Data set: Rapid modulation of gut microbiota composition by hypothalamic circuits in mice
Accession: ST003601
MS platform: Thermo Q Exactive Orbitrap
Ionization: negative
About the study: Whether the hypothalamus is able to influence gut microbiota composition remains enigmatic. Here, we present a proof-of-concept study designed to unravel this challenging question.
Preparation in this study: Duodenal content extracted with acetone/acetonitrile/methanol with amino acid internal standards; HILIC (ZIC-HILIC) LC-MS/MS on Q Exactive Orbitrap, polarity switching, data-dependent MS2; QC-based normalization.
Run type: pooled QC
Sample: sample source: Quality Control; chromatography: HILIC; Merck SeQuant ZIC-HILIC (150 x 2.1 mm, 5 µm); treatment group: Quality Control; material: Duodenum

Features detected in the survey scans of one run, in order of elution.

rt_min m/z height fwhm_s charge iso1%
16.54 209.0818 1.2e5 19 - -
16.54 258.0818 1.2e5 16 - -
16.54 201.1254 1.0e5 23 - -
16.54 109.0420 7.8e4 212 - -
16.54 276.1389 7.5e4 13 - -
16.54 386.2413 5.6e4 42 - -
16.54 140.0367 5.4e4 19 - -
16.54 167.0471 3.5e4 19 - -
16.54 169.0632 3.4e4 32 - -
16.60 299.0962 4.7e4 19 - -
16.60 115.0162 4.5e4 74 - -
16.65 228.9991 1.9e5 67 - -
16.65 168.0791 8.2e4 22 - -
16.65 272.1727 7.8e4 19 - -
16.65 296.9817 4.0e4 93 - -
16.65 403.3068 3.9e4 74 - -
16.71 255.1101 5.1e5 13 1 12
16.71 160.8432 4.2e5 16 - -
16.71 182.9811 1.0e5 80 - -
16.71 258.9156 6.4e4 13 - -
16.71 313.0985 5.2e4 208 - -
16.71 401.2917 4.2e4 61 - -
16.71 346.0561 3.8e4 116 - -
16.71 325.2391 2.8e4 29 - -
16.76 187.8619 4.7e5 13 - -
16.76 162.8403 4.5e5 16 - -
16.76 189.8590 3.2e5 16 - -
16.76 288.0949 2.0e5 10 - -
16.76 164.8372 1.4e5 16 - -
16.76 573.2104 8.9e4 19 - -
16.76 315.2042 5.7e4 26 - -
16.76 73.9708 4.1e4 106 - -
16.76 144.0465 3.5e4 26 - -
16.76 249.9424 3.0e4 16 - -
16.76 239.0779 2.9e4 55 - -
16.81 68.9958 3.4e5 26 - -
16.81 568.3107 1.1e5 19 - -
16.81 92.0351 6.7e4 110 - -
16.87 283.1047 6.6e4 16 - -
16.87 137.0468 3.1e4 29 - -
16.87 183.0548 2.6e4 19 - -
16.92 235.9538 4.6e5 35 - -
16.92 172.9587 1.2e5 19 - -
16.92 291.0284 9.6e4 13 - -
16.92 208.9353 9.5e4 35 - -
16.92 185.0132 7.2e4 16 - -
16.92 210.9322 5.3e4 35 - -
16.92 130.0634 4.1e4 115 - -
16.92 162.9835 2.6e4 32 - -
16.97 145.0994 7.8e5 13 - -
16.97 173.0575 2.9e4 61 - -
17.02 244.1666 2.2e5 13 - -
17.02 217.9922 6.0e4 68 - -
17.02 185.0939 4.3e4 68 - -
17.02 140.0132 4.3e4 32 - -
17.02 236.9535 4.0e4 35 - -
17.02 73.0296 3.7e4 32 - -
17.08 164.9580 5.8e4 193 - -
17.08 82.9466 5.2e4 71 - -
17.08 145.9509 4.9e4 74 - -
17.08 104.9551 4.2e4 58 - -
17.08 666.1634 3.3e4 77 - -
17.13 225.0998 4.8e5 16 - -
17.13 91.0275 4.5e5 67 - -
17.13 90.9819 3.1e5 19 - -
17.13 118.0241 5.1e4 35 - -
17.13 126.0210 4.9e4 61 - -
17.13 213.1249 3.2e4 26 - -
17.19 255.1098 7.0e5 13 - -
17.19 318.1055 1.6e5 13 - -
17.19 164.9485 4.5e4 55 - -
17.19 224.0415 4.2e4 126 - -
17.19 146.9841 4.1e4 35 - -
17.19 245.0545 3.3e4 84 - -
17.24 92.0107 1.1e5 116 - -
17.24 88.0412 4.7e4 55 - -
17.24 220.9628 2.4e4 39 - -
17.29 88.0045 4.7e4 71 - -
17.29 142.9763 4.0e4 84 - -
17.29 450.2862 3.3e4 42 - -
17.29 172.9424 2.2e4 23 - -
17.35 137.0256 6.4e4 36 - -
17.35 141.0318 3.8e4 39 - -
17.40 236.0053 3.6e4 23 - -
17.40 183.0563 2.7e4 29 - -
17.45 113.0257 5.2e4 39 - -
17.45 144.0466 4.8e4 58 - -
17.45 295.2279 3.8e4 74 - -
17.51 116.9085 3.3e4 32 - -
17.56 91.0281 3.6e5 26 - -
17.56 282.1205 2.0e5 16 - -
17.56 114.9911 4.2e4 68 - -
17.56 69.0095 2.8e4 90 - -
17.56 118.0061 2.8e4 36 - -
17.67 268.1048 3.1e5 16 - -
17.67 90.9853 9.3e4 71 - -
17.67 181.9386 8.0e4 87 - -
17.67 289.0677 4.4e4 97 - -
17.67 224.9998 3.9e4 87 - -
17.67 299.1726 3.2e4 13 - -
